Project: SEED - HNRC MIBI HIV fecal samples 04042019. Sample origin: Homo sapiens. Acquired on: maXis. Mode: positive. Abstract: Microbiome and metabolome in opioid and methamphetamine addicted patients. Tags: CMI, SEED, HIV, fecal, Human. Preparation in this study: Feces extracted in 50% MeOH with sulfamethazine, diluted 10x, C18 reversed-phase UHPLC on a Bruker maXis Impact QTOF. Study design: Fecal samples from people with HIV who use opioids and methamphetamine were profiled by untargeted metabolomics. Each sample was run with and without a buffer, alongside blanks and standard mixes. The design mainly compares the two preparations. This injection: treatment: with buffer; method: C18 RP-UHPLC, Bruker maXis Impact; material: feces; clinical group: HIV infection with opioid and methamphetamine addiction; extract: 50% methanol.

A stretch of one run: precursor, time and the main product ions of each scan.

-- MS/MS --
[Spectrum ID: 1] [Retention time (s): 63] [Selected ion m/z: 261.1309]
# Peak m/z	Height
134.0447	11
135.0311	10
135.0523	4
151.0715	27
152.0577	19
202.0918	4
229.0513	5
261.1303	100

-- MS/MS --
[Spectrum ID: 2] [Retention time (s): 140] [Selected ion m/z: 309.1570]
# Peak m/z	Height
129.0265	39
146.0321	12
151.0394	27
173.0515	16
181.0499	67
225.0749	85
231.0646	28
260.0673	18
275.0898	100
280.1234	17

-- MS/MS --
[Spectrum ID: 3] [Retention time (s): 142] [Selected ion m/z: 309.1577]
# Peak m/z	Height
129.0263	37
151.0386	30
173.0525	16
181.0504	100
225.0770	62
231.0665	21
242.0572	11
275.0915	99
276.0959	18
280.1204	19

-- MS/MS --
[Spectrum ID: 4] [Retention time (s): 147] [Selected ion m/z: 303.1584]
# Peak m/z	Height
109.0477	4
134.0466	9
150.0661	7
151.0727	27
174.0797	15
189.0881	29
190.0903	6
191.1040	100
192.1048	6
301.1410	13

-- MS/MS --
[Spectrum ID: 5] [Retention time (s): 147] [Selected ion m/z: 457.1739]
# Peak m/z	Height
237.0395	5
261.1326	7
307.0851	8
325.0951	11
349.1822	43
350.1878	9
351.1066	11
369.1191	15
413.1433	9
457.1707	100

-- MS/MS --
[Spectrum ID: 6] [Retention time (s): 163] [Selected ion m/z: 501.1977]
# Peak m/z	Height
261.1292	7
305.1587	8
307.0825	20
325.0933	12
351.1083	10
369.1171	10
393.2092	41
394.2153	10
413.1423	9
501.1974	100

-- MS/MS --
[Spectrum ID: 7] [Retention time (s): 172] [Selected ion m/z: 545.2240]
# Peak m/z	Height
281.0651	4
305.1577	4
307.0832	10
325.0925	7
331.1754	4
351.1094	8
369.1197	12
413.1426	4
437.2376	36
545.2227	100

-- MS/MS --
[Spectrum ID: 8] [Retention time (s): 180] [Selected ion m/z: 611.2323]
# Peak m/z	Height
173.1293	11
174.1295	4
201.1246	9
202.1250	6
215.1354	5
234.1528	5
317.2151	4
591.2529	5
611.2316	100

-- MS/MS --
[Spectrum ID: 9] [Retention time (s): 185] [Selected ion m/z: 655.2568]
# Peak m/z	Height
527.2900	1
622.0260	1
623.0381	1
635.2762	10
636.2827	2
655.2584	100

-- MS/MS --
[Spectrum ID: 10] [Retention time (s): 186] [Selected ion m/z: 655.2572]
# Peak m/z	Height
622.0234	5
635.2761	9
653.2401	3
655.2570	100

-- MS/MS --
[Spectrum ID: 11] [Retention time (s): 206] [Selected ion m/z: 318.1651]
# Peak m/z	Height
89.0603	51
124.1231	25
133.0866	89
185.9896	46
251.0791	35
315.6591	55
316.1579	29
316.2815	100

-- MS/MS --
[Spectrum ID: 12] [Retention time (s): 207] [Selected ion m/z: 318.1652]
# Peak m/z	Height
192.1070	21
316.2857	100

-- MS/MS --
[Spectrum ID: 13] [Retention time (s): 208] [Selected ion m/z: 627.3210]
# Peak m/z	Height
129.1019	3
290.9370	3
540.9991	3
542.0119	4
560.0115	3
569.3185	3
570.3215	3
624.0336	52
625.0419	8
627.3200	100

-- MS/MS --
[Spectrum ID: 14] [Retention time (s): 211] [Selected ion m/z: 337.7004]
# Peak m/z	Height
89.0606	100
133.0847	60
163.0277	42
177.1139	34
189.0431	31
207.0522	15
233.0703	38
251.0823	20
277.0961	36
315.1543	17

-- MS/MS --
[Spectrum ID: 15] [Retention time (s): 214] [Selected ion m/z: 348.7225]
# Peak m/z	Height
73.0294	26
80.0549	10
87.0464	5
89.0602	100
102.0686	8
124.0821	8
133.0855	56
134.0900	9
177.1129	25

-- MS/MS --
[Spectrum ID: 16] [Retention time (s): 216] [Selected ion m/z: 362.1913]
# Peak m/z	Height
89.0600	46
133.0844	31
177.1117	20
189.0470	5
221.1397	6
233.0669	4
287.1458	5
347.1739	5
359.6867	6
362.1901	100

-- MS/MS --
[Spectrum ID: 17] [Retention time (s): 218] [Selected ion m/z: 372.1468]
# Peak m/z	Height
73.0292	12
80.0547	10
87.0453	7
89.0606	100
102.0673	12
124.0809	17
133.0862	81
177.1126	23
326.1414	10
372.1464	10

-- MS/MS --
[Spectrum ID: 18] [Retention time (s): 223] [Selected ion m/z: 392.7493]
# Peak m/z	Height
73.0294	19
80.0553	10
87.0458	8
89.0609	100
102.0672	21
111.0732	5
124.0825	7
133.0857	66
134.0886	6
177.1120	25

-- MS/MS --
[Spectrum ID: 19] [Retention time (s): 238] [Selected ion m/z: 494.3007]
# Peak m/z	Height
73.0293	24
80.0557	17
87.0451	11
89.0607	87
102.0673	37
111.0728	10
124.0806	28
133.0858	100
155.0992	11
177.1129	27

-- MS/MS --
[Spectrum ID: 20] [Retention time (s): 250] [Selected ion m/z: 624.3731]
# Peak m/z	Height
89.0603	4
133.0867	7
477.9900	4
540.0058	11
622.0287	100

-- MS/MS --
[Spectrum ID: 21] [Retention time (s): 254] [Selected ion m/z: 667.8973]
# Peak m/z	Height
89.0606	53
102.0689	9
124.0807	9
133.0859	100
144.0774	27
155.0994	12
166.0912	22
177.1123	46
188.1036	14
221.1384	21

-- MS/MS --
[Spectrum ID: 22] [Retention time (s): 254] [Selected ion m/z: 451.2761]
# Peak m/z	Height
89.0609	66
102.0682	13
124.0812	21
133.0856	72
144.0773	32
177.1111	33
221.1386	15
430.3327	100
431.3327	47
432.3385	10

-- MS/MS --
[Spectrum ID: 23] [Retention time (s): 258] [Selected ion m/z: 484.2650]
# Peak m/z	Height
73.0303	12
80.0547	14
89.0602	61
102.0670	22
124.0801	21
133.0851	100
134.0906	10
144.0755	10
177.1114	44
484.2635	45

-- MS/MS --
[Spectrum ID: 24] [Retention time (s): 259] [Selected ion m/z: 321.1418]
# Peak m/z	Height
153.0701	9
191.0850	30
203.0847	10
205.1005	21
215.0856	43
216.0922	100
217.0961	12
231.1165	72
232.1183	10
262.1586	35

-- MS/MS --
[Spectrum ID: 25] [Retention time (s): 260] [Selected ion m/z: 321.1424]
# Peak m/z	Height
153.0698	13
191.0856	37
203.0828	12
205.1003	19
215.0862	42
216.0925	100
217.0970	14
231.1155	62
232.1204	13
262.1591	32

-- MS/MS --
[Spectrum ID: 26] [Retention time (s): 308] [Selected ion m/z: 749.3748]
# Peak m/z	Height
129.0510	8
651.4075	100
652.4130	33
653.4130	12

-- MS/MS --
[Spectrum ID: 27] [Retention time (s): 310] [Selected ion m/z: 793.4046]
# Peak m/z	Height
86.0974	6
692.4862	6
695.4377	100
696.4355	48
697.4323	11

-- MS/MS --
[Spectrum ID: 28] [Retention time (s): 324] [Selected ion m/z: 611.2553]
# Peak m/z	Height
129.1027	3
422.2079	4
611.2531	100

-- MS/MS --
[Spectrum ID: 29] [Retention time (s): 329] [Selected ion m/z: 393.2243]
# Peak m/z	Height
105.0694	6
145.0994	6
159.1161	8
161.1335	8
215.1804	11
309.2549	10
327.2641	6
337.2560	6
355.2657	11
393.2251	100

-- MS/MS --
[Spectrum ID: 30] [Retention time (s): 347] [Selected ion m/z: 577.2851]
# Peak m/z	Height
133.0871	5
142.9392	24
259.2037	5
311.1283	100
312.1310	13
313.1267	5

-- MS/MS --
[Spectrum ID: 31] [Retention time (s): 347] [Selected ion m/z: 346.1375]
# Peak m/z	Height
136.9229	100
138.9196	5
154.9324	45
172.9430	21
190.9542	8
305.1112	7
323.1240	4
341.1330	4

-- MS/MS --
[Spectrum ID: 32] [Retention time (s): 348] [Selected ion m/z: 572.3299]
# Peak m/z	Height
89.0606	15
120.9573	65
133.0860	25
142.9401	16
147.0817	21
177.1128	18
259.2070	28
289.1453	100
290.1517	13
311.1273	82

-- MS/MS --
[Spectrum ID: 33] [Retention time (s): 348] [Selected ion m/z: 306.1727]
# Peak m/z	Height
136.9225	100
154.9342	48
156.9307	5
172.9434	21
190.9551	5

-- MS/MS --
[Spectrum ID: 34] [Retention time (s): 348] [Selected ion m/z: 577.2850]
# Peak m/z	Height
142.9398	31
311.1283	100
312.1317	15
313.1255	5

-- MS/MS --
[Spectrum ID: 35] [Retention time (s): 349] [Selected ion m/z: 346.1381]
# Peak m/z	Height
136.9225	100
154.9344	44
172.9437	22
190.9518	5
323.1242	5
341.1334	4

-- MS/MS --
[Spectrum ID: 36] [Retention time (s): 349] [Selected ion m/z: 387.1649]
# Peak m/z	Height
136.9225	100
154.9339	51
172.9431	23
190.9545	10
305.1118	12
323.1231	18
341.1335	20
359.1439	8

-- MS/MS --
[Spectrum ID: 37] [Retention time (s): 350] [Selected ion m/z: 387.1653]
# Peak m/z	Height
136.9228	100
138.9199	7
154.9343	65
172.9444	30
190.9540	13
192.8819	5
305.1108	17
323.1228	17
341.1316	19
359.1352	4

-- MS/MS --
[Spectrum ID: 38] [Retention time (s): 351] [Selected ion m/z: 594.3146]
# Peak m/z	Height
142.9401	21
311.1290	100
312.1306	12
313.1253	5
544.3223	4

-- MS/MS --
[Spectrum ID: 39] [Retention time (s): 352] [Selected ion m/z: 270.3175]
# Peak m/z	Height
102.1292	10
158.1895	9
186.2230	86
187.2263	9
270.3180	100

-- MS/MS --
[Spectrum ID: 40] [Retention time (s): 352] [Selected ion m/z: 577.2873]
# Peak m/z	Height
133.0876	4
142.9398	23
191.1450	4
311.1290	100
312.1317	13
313.1240	5

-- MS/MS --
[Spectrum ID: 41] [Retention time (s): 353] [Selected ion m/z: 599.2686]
# Peak m/z	Height
142.9397	21
311.1288	100
312.1318	20
313.1271	14

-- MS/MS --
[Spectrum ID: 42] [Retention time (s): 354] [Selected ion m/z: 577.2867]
# Peak m/z	Height
133.0872	5
142.9402	21
293.2222	5
311.1297	100
312.1338	14
313.1310	7
575.3486	6

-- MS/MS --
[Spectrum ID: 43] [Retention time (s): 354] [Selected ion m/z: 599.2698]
# Peak m/z	Height
142.9401	12
311.1299	100
312.1330	18
313.1295	11
599.2681	6

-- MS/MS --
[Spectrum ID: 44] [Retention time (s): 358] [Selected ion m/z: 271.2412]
# Peak m/z	Height
95.0857	36
183.1773	18
186.2251	100
254.2150	17

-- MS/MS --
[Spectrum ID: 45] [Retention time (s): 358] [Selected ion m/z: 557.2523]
# Peak m/z	Height
250.1061	36
276.0870	14
276.1223	24
292.1538	40
318.1327	18
380.1704	41
422.2178	100
423.2214	31
448.1967	90
449.2020	28

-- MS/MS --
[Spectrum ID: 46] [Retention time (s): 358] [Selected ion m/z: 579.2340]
# Peak m/z	Height
142.9402	8
311.1295	41
312.1351	4
313.1265	2
329.1375	2
448.1995	5
491.2156	2
561.2236	18
562.2263	8
579.2344	100

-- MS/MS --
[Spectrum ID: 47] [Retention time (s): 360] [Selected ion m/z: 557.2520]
# Peak m/z	Height
250.1062	41
276.1216	31
292.1534	44
318.1333	20
380.1711	41
381.1722	12
422.2181	100
423.2217	35
448.1966	83
449.2002	29

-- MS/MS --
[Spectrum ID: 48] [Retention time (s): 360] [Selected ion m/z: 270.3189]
# Peak m/z	Height
102.1295	1
158.1914	1
184.2088	1
185.2199	1
186.2245	28
187.2255	3
188.2306	1
270.3188	100

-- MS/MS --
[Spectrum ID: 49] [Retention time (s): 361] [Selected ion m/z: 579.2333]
# Peak m/z	Height
89.0611	9
133.0869	12
142.9405	21
311.1304	100
312.1328	13
313.1266	6
444.1314	7
536.1737	6
561.2233	14
579.2346	68

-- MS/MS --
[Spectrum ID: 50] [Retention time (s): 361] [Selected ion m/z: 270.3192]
# Peak m/z	Height
102.1300	4
158.1905	5
184.2108	3
186.2246	21
187.2276	2
270.3190	100

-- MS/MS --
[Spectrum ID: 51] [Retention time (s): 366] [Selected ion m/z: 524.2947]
# Peak m/z	Height
121.0658	22
133.0869	22
165.0926	18
209.1182	11
233.1930	15
277.2195	18
315.1835	60
316.1881	13
427.3105	18
449.2924	100

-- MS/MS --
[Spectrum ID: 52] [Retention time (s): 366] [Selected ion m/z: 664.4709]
# Peak m/z	Height
87.0455	13
89.0614	42
131.0721	10
133.0879	100
175.0988	17
177.1142	35
219.1250	11
221.1402	9
397.2478	8
647.4431	6

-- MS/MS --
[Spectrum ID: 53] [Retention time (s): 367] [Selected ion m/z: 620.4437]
# Peak m/z	Height
89.0612	33
133.0879	56
177.1142	32
393.9742	16
415.9761	18
455.9935	16
475.9999	23
477.9924	41
540.0138	100
558.0244	32

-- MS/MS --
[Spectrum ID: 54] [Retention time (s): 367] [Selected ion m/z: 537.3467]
# Peak m/z	Height
250.1062	4
276.0837	1
276.1226	2
292.1539	4
318.1319	1
380.1699	5
422.2178	13
423.2223	1
448.1974	6
537.3463	100

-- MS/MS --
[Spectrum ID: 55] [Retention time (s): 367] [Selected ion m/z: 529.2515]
# Peak m/z	Height
89.0615	7
133.0881	15
394.1878	4
449.2926	100
450.2946	27

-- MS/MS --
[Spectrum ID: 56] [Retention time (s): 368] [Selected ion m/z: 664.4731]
# Peak m/z	Height
87.0460	13
89.0615	48
131.0716	10
133.0880	100
134.0914	7
175.0984	16
177.1143	53
221.1415	12
259.2091	8
647.4456	7

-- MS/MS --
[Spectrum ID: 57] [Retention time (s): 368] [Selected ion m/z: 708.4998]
# Peak m/z	Height
87.0461	10
89.0616	39
131.0726	14
133.0881	100
134.0919	8
175.0987	17
177.1147	49
221.1410	11
691.4713	9
708.4987	11

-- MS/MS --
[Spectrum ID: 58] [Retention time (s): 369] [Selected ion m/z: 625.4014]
# Peak m/z	Height
477.9941	2
540.0134	5
558.0233	2
622.0374	43
623.0403	11
625.4011	100

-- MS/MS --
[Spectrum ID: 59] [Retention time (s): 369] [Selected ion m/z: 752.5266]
# Peak m/z	Height
87.0461	10
89.0616	40
131.0726	13
133.0881	100
175.0991	18
177.1146	52
221.1412	10
669.4297	14
735.4995	9
752.5252	18

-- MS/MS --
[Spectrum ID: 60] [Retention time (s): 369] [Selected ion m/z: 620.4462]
# Peak m/z	Height
89.0616	25
133.0879	54
177.1144	28
476.0021	8
477.9974	13
537.3480	100
538.3513	45
539.3552	8
540.0134	37
558.0266	12

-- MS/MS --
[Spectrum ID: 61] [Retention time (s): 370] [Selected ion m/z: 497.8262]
# Peak m/z	Height
89.0619	73
133.0885	100
147.0830	51
177.1155	40
191.1097	25
349.1893	21
393.2161	25
437.2432	35
481.2702	27
495.2655	24

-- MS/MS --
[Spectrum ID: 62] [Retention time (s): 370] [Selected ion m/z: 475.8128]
# Peak m/z	Height
89.0618	83
133.0885	100
147.0830	73
177.1155	39
191.1103	36
305.1624	25
349.1886	29
393.2170	31
437.2434	40
451.2382	21

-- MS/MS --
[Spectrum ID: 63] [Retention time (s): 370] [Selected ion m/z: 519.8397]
# Peak m/z	Height
89.0619	66
133.0883	100
147.0834	34
177.1150	43
191.1101	21
349.1893	15
393.2165	19
437.2436	24
481.2704	29
495.2648	15

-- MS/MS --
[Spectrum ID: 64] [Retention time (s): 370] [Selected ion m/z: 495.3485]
# Peak m/z	Height
89.0618	74
133.0882	100
147.0831	44
177.1152	47
191.1096	24
305.1631	19
349.1893	29
393.2154	24
437.2429	40
481.2700	42

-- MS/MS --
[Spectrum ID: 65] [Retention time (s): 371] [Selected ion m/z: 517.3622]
# Peak m/z	Height
89.0619	62
133.0886	100
147.0832	33
177.1153	46
191.1101	18
349.1892	21
393.2165	22
437.2432	30
481.2701	34
495.2654	15

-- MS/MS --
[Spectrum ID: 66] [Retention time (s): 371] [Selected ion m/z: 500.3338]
# Peak m/z	Height
89.0618	87
133.0885	100
147.0832	57
177.1156	42
191.1105	25
349.1901	30
393.2162	31
437.2440	45
481.2706	47
495.2651	29

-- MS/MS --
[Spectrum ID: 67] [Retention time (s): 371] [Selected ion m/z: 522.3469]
# Peak m/z	Height
89.0619	76
133.0883	100
147.0829	36
177.1153	43
349.1894	23
393.2161	29
437.2439	36
481.2697	47
495.2650	22
519.3085	22

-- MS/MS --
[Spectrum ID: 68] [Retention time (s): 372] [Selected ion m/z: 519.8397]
# Peak m/z	Height
89.0620	69
133.0886	100
144.0801	15
147.0829	38
177.1154	43
191.1102	18
393.2166	18
437.2432	22
481.2702	29
495.2654	16

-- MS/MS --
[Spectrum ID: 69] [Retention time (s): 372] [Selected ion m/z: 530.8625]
# Peak m/z	Height
89.0619	63
102.0696	12
133.0883	100
147.0831	31
177.1151	42
191.1097	14
221.1417	11
437.2445	13
481.2709	17
525.2969	23

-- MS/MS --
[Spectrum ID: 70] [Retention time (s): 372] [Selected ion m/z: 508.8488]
# Peak m/z	Height
89.0619	68
102.0700	14
133.0884	100
147.0834	39
177.1155	39
191.1105	22
349.1891	15
393.2159	13
437.2437	19
481.2694	24

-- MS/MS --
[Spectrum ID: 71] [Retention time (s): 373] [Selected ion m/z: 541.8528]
# Peak m/z	Height
89.0618	66
133.0882	100
144.0793	19
147.0829	28
177.1150	45
393.2155	20
437.2430	18
481.2697	28
525.2963	30
539.2910	19

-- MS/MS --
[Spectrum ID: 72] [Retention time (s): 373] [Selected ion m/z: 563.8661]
# Peak m/z	Height
89.0618	63
133.0883	100
144.0793	21
147.0826	20
166.0926	17
177.1150	53
393.2153	16
437.2425	20
481.2690	24
525.2963	30

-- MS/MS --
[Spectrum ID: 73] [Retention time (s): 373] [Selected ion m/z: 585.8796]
# Peak m/z	Height
89.0617	61
133.0882	100
144.0794	28
147.0828	18
166.0929	22
177.1151	52
437.2422	16
481.2703	21
525.2963	24
569.3240	24

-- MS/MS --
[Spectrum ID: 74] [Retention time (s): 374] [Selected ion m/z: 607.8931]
# Peak m/z	Height
89.0617	51
133.0882	100
144.0791	25
147.0831	14
166.0929	19
177.1148	54
221.1418	14
481.2701	17
525.2969	20
569.3239	26

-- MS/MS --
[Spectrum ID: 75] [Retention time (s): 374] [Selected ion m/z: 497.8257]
# Peak m/z	Height
89.0617	69
133.0882	100
147.0824	39
177.1151	53
305.1624	22
349.1896	25
393.2151	28
437.2437	41
481.2690	46
495.2636	29

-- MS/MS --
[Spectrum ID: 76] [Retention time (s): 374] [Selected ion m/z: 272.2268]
# Peak m/z	Height
81.0718	7
85.1035	6
90.0571	100
95.0875	22
109.1034	11

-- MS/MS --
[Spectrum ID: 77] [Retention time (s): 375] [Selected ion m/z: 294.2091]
# Peak m/z	Height
112.0397	14
128.0017	5
223.1397	7
241.1502	9
242.1559	7
266.1817	9
267.1874	10
284.1933	15
285.1985	5
294.2086	100

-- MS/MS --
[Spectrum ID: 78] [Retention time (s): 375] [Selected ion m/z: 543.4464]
# Peak m/z	Height
90.0571	83
183.1777	13
272.2267	100
273.2301	18

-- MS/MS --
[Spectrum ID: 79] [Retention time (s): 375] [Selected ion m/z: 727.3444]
# Peak m/z	Height
89.0617	1
133.0882	3
177.1156	1
233.1945	2
277.2215	3
607.3934	1
625.4033	2
626.4079	2
627.4075	4
727.3435	100

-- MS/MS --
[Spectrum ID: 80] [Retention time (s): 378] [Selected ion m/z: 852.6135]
# Peak m/z	Height
310.1751	14
311.1319	10
316.1917	74
328.1854	20
581.3936	100
582.3975	37
752.5280	30
753.5326	16
757.4844	81
758.4880	32

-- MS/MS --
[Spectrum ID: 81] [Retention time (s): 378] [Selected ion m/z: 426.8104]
# Peak m/z	Height
90.0571	49
223.1397	19
266.1843	78
284.1945	93
302.2062	66
310.1743	94
311.1780	19
328.1844	100
329.1872	25
346.1955	22

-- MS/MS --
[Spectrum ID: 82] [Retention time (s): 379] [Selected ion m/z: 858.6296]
# Peak m/z	Height
316.1912	100
317.1943	16
758.4867	5

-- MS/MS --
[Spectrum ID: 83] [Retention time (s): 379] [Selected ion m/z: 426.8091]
# Peak m/z	Height
90.0565	52
241.1501	21
259.1627	17
266.1830	79
284.1943	96
302.2047	66
310.1736	100
328.1835	90
329.1882	18
346.1952	19

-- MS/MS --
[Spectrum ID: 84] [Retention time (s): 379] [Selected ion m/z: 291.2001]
# Peak m/z	Height
95.0878	16
112.0372	13
164.0251	11
223.1410	26
241.1513	18
259.1620	19
266.1833	98
267.1874	14
284.1934	100
285.1988	16

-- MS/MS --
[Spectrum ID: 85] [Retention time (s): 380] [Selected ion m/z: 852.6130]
# Peak m/z	Height
310.1746	8
311.1310	14
316.1909	100
328.1847	13
581.3928	60
582.3965	20
752.5285	22
753.5297	12
757.4822	84
758.4863	33

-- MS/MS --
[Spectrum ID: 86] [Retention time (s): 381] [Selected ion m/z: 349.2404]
# Peak m/z	Height
223.1401	5
284.1946	11
347.2233	100
349.2353	19

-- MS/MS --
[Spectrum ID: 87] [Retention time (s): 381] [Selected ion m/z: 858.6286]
# Peak m/z	Height
316.1906	100
317.1938	17
758.4850	8

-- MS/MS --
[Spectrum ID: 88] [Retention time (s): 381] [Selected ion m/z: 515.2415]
# Peak m/z	Height
121.0665	9
238.1060	11
320.1492	16
338.1600	57
339.1646	11
380.2069	100
381.2091	26
406.1866	54
407.1908	18
478.2888	12

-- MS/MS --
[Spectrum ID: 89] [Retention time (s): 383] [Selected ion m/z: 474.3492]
# Peak m/z	Height
89.0617	53
121.0663	65
133.0877	63
147.0826	30
165.0935	70
177.1144	29
209.1191	21
219.1776	100
263.2041	86
359.2106	43

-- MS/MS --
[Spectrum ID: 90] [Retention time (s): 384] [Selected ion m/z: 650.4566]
# Peak m/z	Height
89.0618	46
121.0669	19
133.0879	84
165.0933	25
177.1144	39
219.1772	77
263.2040	100
264.2081	19
633.4295	27
650.4550	25

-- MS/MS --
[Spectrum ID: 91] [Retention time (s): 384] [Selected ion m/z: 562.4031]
# Peak m/z	Height
89.0615	45
121.0670	33
133.0879	83
165.0932	44
177.1150	33
219.1774	93
263.2041	100
264.2085	22
294.2079	36
545.3740	26

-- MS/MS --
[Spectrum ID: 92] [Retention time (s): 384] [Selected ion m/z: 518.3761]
# Peak m/z	Height
89.0615	48
121.0666	53
133.0877	72
147.0820	28
165.0932	46
177.1144	26
219.1772	100
263.2038	86
403.2364	22
501.3481	20

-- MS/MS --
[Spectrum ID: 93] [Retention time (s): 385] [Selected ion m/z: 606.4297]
# Peak m/z	Height
89.0615	42
121.0666	22
133.0880	79
147.0824	18
165.0935	30
177.1148	38
219.1774	82
263.2039	100
589.4026	29
606.4289	16

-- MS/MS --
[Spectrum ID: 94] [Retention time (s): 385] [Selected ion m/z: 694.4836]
# Peak m/z	Height
89.0612	53
133.0878	100
165.0930	25
177.1144	50
219.1773	79
263.2043	98
264.2072	19
307.2305	18
677.4565	31
694.4825	45

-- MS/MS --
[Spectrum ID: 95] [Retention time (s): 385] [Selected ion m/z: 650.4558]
# Peak m/z	Height
89.0616	51
121.0669	21
133.0879	100
147.0827	22
165.0934	30
177.1148	37
219.1776	89
263.2041	100
633.4288	27
650.4569	30

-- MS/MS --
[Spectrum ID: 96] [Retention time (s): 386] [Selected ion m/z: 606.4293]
# Peak m/z	Height
89.0617	50
121.0665	29
133.0881	89
147.0826	21
165.0932	29
177.1151	38
219.1772	89
263.2038	100
589.4027	26
606.4293	20

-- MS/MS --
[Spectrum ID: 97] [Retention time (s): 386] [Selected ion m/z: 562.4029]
# Peak m/z	Height
89.0614	45
121.0666	26
133.0879	71
147.0829	23
165.0935	37
177.1151	29
219.1774	81
263.2044	100
264.2076	22
545.3765	21

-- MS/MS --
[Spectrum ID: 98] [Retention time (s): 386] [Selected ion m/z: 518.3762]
# Peak m/z	Height
89.0619	46
121.0664	49
133.0882	70
147.0830	23
165.0932	49
177.1145	31
219.1765	100
263.2036	99
264.2071	23
501.3513	19

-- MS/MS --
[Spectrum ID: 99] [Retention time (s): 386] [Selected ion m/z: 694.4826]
# Peak m/z	Height
89.0620	43
133.0883	100
165.0928	20
177.1148	40
219.1767	73
263.2037	99
264.2082	17
307.2314	17
677.4557	22
694.4796	34

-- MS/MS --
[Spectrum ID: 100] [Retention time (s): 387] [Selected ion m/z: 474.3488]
# Peak m/z	Height
89.0618	46
121.0665	90
133.0884	50
165.0942	69
177.1166	24
219.1767	100
263.2027	79
359.2090	30
433.2415	21
471.7781	23
